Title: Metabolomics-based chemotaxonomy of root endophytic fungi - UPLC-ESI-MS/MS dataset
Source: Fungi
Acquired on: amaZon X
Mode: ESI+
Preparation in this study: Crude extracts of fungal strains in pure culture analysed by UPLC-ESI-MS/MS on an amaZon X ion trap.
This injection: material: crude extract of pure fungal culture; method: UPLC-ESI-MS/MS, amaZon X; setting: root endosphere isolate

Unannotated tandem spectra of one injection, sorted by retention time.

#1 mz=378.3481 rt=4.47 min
DOMINANT: m/z 244.0390	359.0435	322.0094
MAJOR: m/z 360.0747	110.0904	332.0346	257.0511	359.2256	361.1235	350.1888	350.0220	301.1046	337.0736
MINOR: m/z 362.0421	245.0587	302.1479	346.9994	335.2122	149.0547	253.1910	259.0334	331.0873	357.0348	172.0549	221.0638	353.4283	319.1232	325.0374	348.8539	269.2564	358.1032	348.2028	313.1080	333.0317	171.1317	314.1473

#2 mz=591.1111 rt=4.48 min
DOMINANT: m/z 574.2300	572.0728	573.1164
MAJOR: m/z 554.1788	546.2917	446.1006	525.0135
MINOR: m/z 524.0813	430.3716	442.1373	414.3354	265.0583	589.3084	575.2566	571.7755	542.5276	235.1470	496.2589	226.0217	562.1907	555.1190	513.1775	279.0671	542.1549	547.2090	479.8366	572.3445	322.2926	501.9905	561.0106	512.0071	556.3328	276.0219	307.1529	581.5532	567.3973

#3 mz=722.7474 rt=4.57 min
DOMINANT: m/z 576.3268
MAJOR: m/z 577.3193	720.4124	414.3272
MINOR: m/z 415.3018	578.2736	704.1924	704.4488	397.2107	396.3252	577.4485	713.5152
TRACE: m/z 672.1966	663.3035	663.5258	705.2443	676.4627	467.1488	678.6782	702.9214	616.0964	706.1761

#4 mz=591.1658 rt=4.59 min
DOMINANT: m/z 574.2641	572.0894
MAJOR: m/z 575.2121
MINOR: m/z 572.2567	544.0770	573.1017	430.3125	428.3064	560.2325	512.6570	335.1745	561.0333	519.1041	544.8785	567.5936	563.1135	465.0274	542.4185	547.1644	531.9918	394.1530	480.1415	557.8713	573.3358	530.0870	549.1652	562.1393	545.8395	574.9006	558.2295	477.1467	336.0711	316.1700	568.5309	546.7010	291.0446

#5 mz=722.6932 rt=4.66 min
DOMINANT: m/z 720.4064
MINOR: m/z 576.3298	577.3281	414.3375	704.4025
TRACE: m/z 578.3265	415.2983	705.3339	704.9581	676.0837	703.1523	697.9117	416.3454	673.2001

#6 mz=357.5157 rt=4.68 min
DOMINANT: m/z 340.1586
MAJOR: m/z 123.0745	341.1054	250.1525
MINOR: m/z 339.1617	338.1258	184.1324	189.1360	161.1124	310.0687	157.1506	275.8820
TRACE: m/z 218.0537	310.8979	202.2205	313.2018	221.0674	291.2713	133.1563	296.1346	206.2331	216.0234	312.3151	263.1357	143.0964	298.9445	352.3347	159.1090	205.0749	284.1105	342.1105	269.0617	245.0576	203.1868	242.1301	311.9789

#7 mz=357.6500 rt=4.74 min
DOMINANT: m/z 340.1434	123.0867
MINOR: m/z 206.0902	341.1171	205.0592	189.1390	342.1949	145.1258	161.1208	133.1171
TRACE: m/z 119.1301	124.1251	106.0938	191.0454	107.1011	243.9759	201.1348	162.1046	216.0758	188.0703	136.0806	323.0366	109.1400	322.1694	173.1273	148.9930	131.1217	341.4002	137.0148	327.9996	159.0901

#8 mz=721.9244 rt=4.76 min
DOMINANT: m/z 720.3495
MAJOR: m/z 704.3685
MINOR: m/z 705.3361	576.3264	574.3627
TRACE: m/z 575.3123	414.3391	706.3444	412.2734

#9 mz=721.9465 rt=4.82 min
DOMINANT: m/z 704.4256
MAJOR: m/z 705.3589	720.3743	576.3400
MINOR: m/z 577.3442	414.3364	706.3535
TRACE: m/z 396.3005	704.8345	415.2999	578.3096

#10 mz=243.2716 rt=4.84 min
DOMINANT: m/z 199.9964	172.0867
MAJOR: m/z 215.0641	215.9856	204.9035	226.0991
MINOR: m/z 165.2094	225.0846	174.0845	190.1468	186.0529	221.1472	218.0374	201.0247	206.1177	198.1154	127.1158	173.0913	232.8669	175.0527	223.0842	223.9120	207.9888	180.1458	188.0858	213.8025	168.1976

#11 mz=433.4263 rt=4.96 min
DOMINANT: m/z 414.2701
MAJOR: m/z 415.1489	223.0750	251.0518	202.8250
MINOR: m/z 184.8875	396.1855	171.9363	417.1541	397.1578	387.1104	213.8570	373.0143	195.0394	247.9183	416.2100	167.1486	196.1024	415.4428	251.8939	324.1091	400.9950	150.0020	167.8923	424.0506	342.3338	385.0057	257.7606	354.0051	402.9842	340.1190	341.8056	372.2370	347.0428	295.1949	376.1616

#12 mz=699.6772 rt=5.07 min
DOMINANT: m/z 554.2758
MAJOR: m/z 392.2666	555.3318	681.8242
MINOR: m/z 679.7872	600.2581	681.2443	374.2090	557.3027	393.3108	680.2043	680.8519	651.7888	664.1555	601.2797	682.9550	606.9879
TRACE: m/z 689.4181	682.0521	588.7722	636.0294	637.2346	558.3239	556.3354	525.1647	653.9721	662.7690	690.0289	623.9606	652.8530	661.9922	665.2117	542.0424	668.2816	534.4479	522.3230

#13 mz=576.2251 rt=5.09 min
DOMINANT: m/z 574.3115
MAJOR: m/z 414.3399	558.2959
MINOR: m/z 415.3339	559.3152	412.3256	413.2935
TRACE: m/z 396.3379	560.3584	397.4010	556.2835

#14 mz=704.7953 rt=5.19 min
DOMINANT: m/z 558.3047	559.2799
MAJOR: m/z 396.2831	560.3435	397.3222
MINOR: m/z 378.2754
TRACE: m/z 561.1927	385.1159	412.3342	365.7094	439.2095

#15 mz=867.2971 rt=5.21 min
DOMINANT: m/z 722.3846	850.4302
MAJOR: m/z 723.3676	721.4011
MINOR: m/z 720.4149	414.2370	413.2995	412.3165	864.4050	414.4325	415.3550	864.6538
TRACE: m/z 722.6484	865.6383	396.2885	851.4244	704.4200	720.6643

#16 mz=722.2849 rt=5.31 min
DOMINANT: m/z 576.3385	577.3384
MAJOR: m/z 414.3285
MINOR: m/z 578.3254	720.4034	415.3640	398.2775
TRACE: m/z 416.3432	380.2559	704.3141

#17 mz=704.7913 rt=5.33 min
DOMINANT: m/z 560.3397	559.3160	558.3232
MAJOR: m/z 397.2897	542.3542	398.2816	396.2776	685.1410	561.3514
MINOR: m/z 686.0594	687.1451	614.3137	695.5846	645.2425	703.2681	686.4628	615.2111	686.8619	688.1309	463.1696	587.0777	694.0229	557.2612	380.2892	399.2404	658.9375	688.2986	657.0728	543.1357	669.9938	596.3558	523.1786	347.3357	642.1611	644.3314	678.5228

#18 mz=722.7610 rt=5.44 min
DOMINANT: m/z 704.3629	378.3032
MAJOR: m/z 576.3076	705.3701	578.2885	414.2918	577.3218	396.2947
MINOR: m/z 379.3048	720.3615	416.3918	415.3578	662.3249	720.5688	397.2740	398.3382	706.3610	579.3103	663.2170
TRACE: m/z 558.2130	380.2870	558.4359	560.3070	557.3596	326.1478	399.3259	675.1155	477.9908	394.3655	559.3538	395.3197	394.1926

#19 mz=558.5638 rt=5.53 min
DOMINANT: m/z 528.1414	458.1736
MAJOR: m/z 529.1413
MINOR: m/z 459.1740	541.1246	498.2198	510.1535	540.1194	530.1506	511.2091
TRACE: m/z 499.2038	523.1953	542.1397	428.1682	460.1439	307.0962	528.7012	512.1896	457.2660	541.2541	308.0783

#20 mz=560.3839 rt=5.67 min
DOMINANT: m/z 398.3006
MAJOR: m/z 399.3097
MINOR: m/z 380.3176
TRACE: m/z 400.3087	381.2721

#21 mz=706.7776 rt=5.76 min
DOMINANT: m/z 560.3412	561.3149
MAJOR: m/z 398.3388	562.3455
MINOR: m/z 399.3272
TRACE: m/z 380.2582	559.4087	400.3121	545.3344

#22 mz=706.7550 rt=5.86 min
DOMINANT: m/z 560.3406	561.3379
MAJOR: m/z 398.3526	399.3182
MINOR: m/z 704.5459	562.3704
TRACE: m/z 381.2926	563.3084	380.4069	366.3116

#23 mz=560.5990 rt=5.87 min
DOMINANT: m/z 398.3035
MAJOR: m/z 542.3888	399.3098
MINOR: m/z 543.3561	380.3316	400.3269
TRACE: m/z 382.2970	381.2494	544.3613	253.1119	412.2218	453.8057	378.1848	401.2557	157.1154

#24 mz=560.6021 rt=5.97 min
DOMINANT: m/z 542.3005	398.3356
MAJOR: m/z 543.3520	399.3061
MINOR: m/z 380.3980	544.3263	400.2369
TRACE: m/z 366.3525	541.2300	382.3094	545.3077	441.3402	397.4160	381.2974	325.2100	544.4901	551.7407	530.9933

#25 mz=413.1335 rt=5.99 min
DOMINANT: m/z 397.2009
MAJOR: m/z 396.2600
MINOR: m/z 281.0841	394.2291	145.0589	393.1054	199.0396	395.1744	150.1651	149.0537	341.0218	344.8342	269.1454	291.9903	134.1005	136.9903	398.3664	166.1382	299.1780	321.0844	159.0520	340.4229	302.1159	382.1156	405.6783	215.2090	157.1622	131.1042	168.9934	251.1613
TRACE: m/z 236.0888	294.9594	265.1270	285.2697	209.0220	367.1189

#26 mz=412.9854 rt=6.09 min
DOMINANT: m/z 397.2273	396.2652
MAJOR: m/z 267.0451	395.2378	394.2577
MINOR: m/z 195.1142	268.1715	398.2543	295.1643	167.0129	393.2061	208.9983	157.0153	225.1978	165.0491	218.9906	411.2634	263.0476	355.2293	166.1433	267.1961	383.2333	199.1380	284.2374	143.1259	382.2096	173.0924	399.2956	333.1440	341.2849	150.1465	161.9854	171.1548	331.7727	356.9594	148.0844

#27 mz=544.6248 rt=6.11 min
DOMINANT: m/z 398.3049
MAJOR: m/z 399.3282	542.3264
MINOR: m/z 380.3141	366.2996	527.1983	367.2857	381.2312
TRACE: m/z 526.3354	400.3273	525.0443	528.1107	384.3565	533.6759	483.1740	382.2477	308.0678	528.2958	159.1977	481.9020	534.1721	510.0848	253.0962	485.1899	524.0242	535.1674	488.1260	296.0574	385.4051	515.0034	307.1049	516.6789	459.1670	270.9809	524.2422

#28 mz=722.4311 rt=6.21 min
DOMINANT: m/z 704.3758	690.3781
MAJOR: m/z 705.3406	720.3775	691.3508
MINOR: m/z 576.3026	706.3373	204.1716	692.3040	577.3367	396.2393
TRACE: m/z 380.3271	382.3147	676.2961	560.3622	702.3163	368.3568	594.0843	253.1996	703.0843	414.2958	254.9908	412.3202	366.2586	556.2802	649.3530	662.2587	542.3221	703.2794	694.2149	559.2052

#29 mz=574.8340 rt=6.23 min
DOMINANT: m/z 542.3243
MAJOR: m/z 543.3120	558.3033
MINOR: m/z 544.3055	556.1867	559.2393
TRACE: m/z 557.1179	555.2489	398.3943	529.0286	545.3387

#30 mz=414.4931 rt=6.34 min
DOMINANT: m/z 396.2658
MAJOR: m/z 397.2334
MINOR: m/z 398.2322	145.1738	251.1193	157.0785	287.0531	387.0374	144.1208	269.2061
TRACE: m/z 196.1155	173.2145	171.1151	185.0813	353.0219	263.0844	271.0303	395.0688	385.3031	227.0540	361.0529	128.0388	318.0728	368.1920	187.2094	159.1782	338.0043	355.0529	164.0164	295.2296	307.1782	371.2145	172.1464	165.0846	372.8755	169.0927

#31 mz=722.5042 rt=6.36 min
DOMINANT: m/z 720.4030	380.2904
MAJOR: m/z 704.3901	381.3363	705.3262
MINOR: m/z 703.2859	590.2863	576.2866	690.3107	560.2897	577.3019	415.3282	713.2553	382.3010	702.3299	701.9826	398.3539	558.3500	691.3397	414.3197	676.8194	687.2369	706.1069	591.2625	703.6270	399.3084
TRACE: m/z 578.2378	688.2687	659.0554	685.2346	690.7413	634.2676	204.1596	293.1605	657.1202	676.2462

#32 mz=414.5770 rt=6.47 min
DOMINANT: m/z 396.2784
MAJOR: m/z 397.2769	395.1706
MINOR: m/z 398.1983	387.1200	378.1138	386.2116	405.7343	404.1522	382.9730	403.8631	269.1464	329.2165
TRACE: m/z 377.0267	281.1978	251.1477	356.1660	294.0224	315.1085	273.2501	379.1860	175.1050	201.0497	265.1399	386.7153	213.1035	180.0930	255.0398	259.1149	301.0596	148.1134	400.0265	314.1591	399.8221	271.0774	310.1172

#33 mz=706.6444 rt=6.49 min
DOMINANT: m/z 560.3230	561.3720
MAJOR: m/z 398.3098
MINOR: m/z 399.3083	562.3060	704.3913	689.2220	687.2032	688.2044	380.2444
TRACE: m/z 400.3831	572.0527	687.4888	578.6781	690.4400	675.2217	544.2391	462.1202	543.4387	438.0217	579.1195	617.0887	668.9642	602.3232	328.3231	520.2256	661.1247	616.1923	675.0121	563.3975	677.0096	598.1067	249.2408	670.2570

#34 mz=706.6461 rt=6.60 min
DOMINANT: m/z 560.3531
MAJOR: m/z 561.3300	398.3250
MINOR: m/z 562.2726	399.3509	687.2238	704.3427	686.3386	689.3018
TRACE: m/z 572.1660	380.2612	381.3522	543.1267	562.4492	549.6400	674.8532	600.7839	690.3631	689.6998	475.7409	688.4169	630.9281	661.2038	549.1884	687.4680	591.4265	635.5847	584.1262

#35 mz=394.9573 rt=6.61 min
DOMINANT: m/z 374.9485	377.2595	378.1711	376.0662	381.3102
MAJOR: m/z 380.1047	327.1291	371.7949	187.1746	269.0432	121.1156	172.9748	375.1162	131.0792	360.2538	332.1370	267.1824	150.1693	126.1102	379.2307	380.4051	365.1132	356.9818	393.1013	216.9920	142.1255	335.9847	335.1216	334.7540	281.2444	262.0530	164.1144
MINOR: m/z 235.1471	350.1347	349.1214	145.0976

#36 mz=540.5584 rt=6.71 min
DOMINANT: m/z 440.3453
MAJOR: m/z 441.3097
MINOR: m/z 380.3269	381.3011
TRACE: m/z 442.3059	366.3467

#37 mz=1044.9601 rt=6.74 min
DOMINANT: m/z 763.3218	1024.4545
MAJOR: m/z 561.2544	577.2444	1016.4807	1017.4745	1025.4666	874.3885	764.3789	593.2097	1026.4323	468.2482
MINOR: m/z 875.3506	484.1909	562.2595	549.2565	931.3790	533.3459	594.2350	1027.4551	578.2231	761.3026	464.1979	735.3057	575.2410	932.3315	736.3235	550.2241	765.2593	745.2744	650.3045	746.3408	559.2869	469.2525	1018.4426	595.2144

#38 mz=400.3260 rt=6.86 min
DOMINANT: m/z 255.1777
MAJOR: m/z 147.1221	173.1735	159.1485	161.1048	145.0692	396.3221	199.1417	382.2644
MINOR: m/z 383.3273	131.1037	398.2997	133.1268	187.1847	171.1256	380.2281	128.1710	119.1385	185.1464	213.2084	397.2067	129.1485	201.0751	174.1376	157.0550	189.0949	281.1911	143.0745	160.0347	127.0484	385.2641	239.0412	186.1722	381.1960
TRACE: m/z 256.1929	183.0648

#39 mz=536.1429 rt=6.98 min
DOMINANT: m/z 518.2413
MAJOR: m/z 516.2999	519.2301	517.2851
MINOR: m/z 500.2236	501.2699
TRACE: m/z 526.6527	377.2050	347.1409	498.2933	200.0676	477.0817

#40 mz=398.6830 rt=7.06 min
DOMINANT: m/z 161.1280
MAJOR: m/z 253.2088	116.9905	165.1795
MINOR: m/z 129.0739	147.0843	143.0276	126.1156	213.1156	133.0845	189.2406	328.3029	257.0833	122.0526	183.1780	157.0523	128.0530	159.1832	158.9269	131.1461	187.0883	383.3649	199.0216
TRACE: m/z 145.0833	143.1761	163.1142	155.0828	309.8642	380.1456	381.1143	229.2357
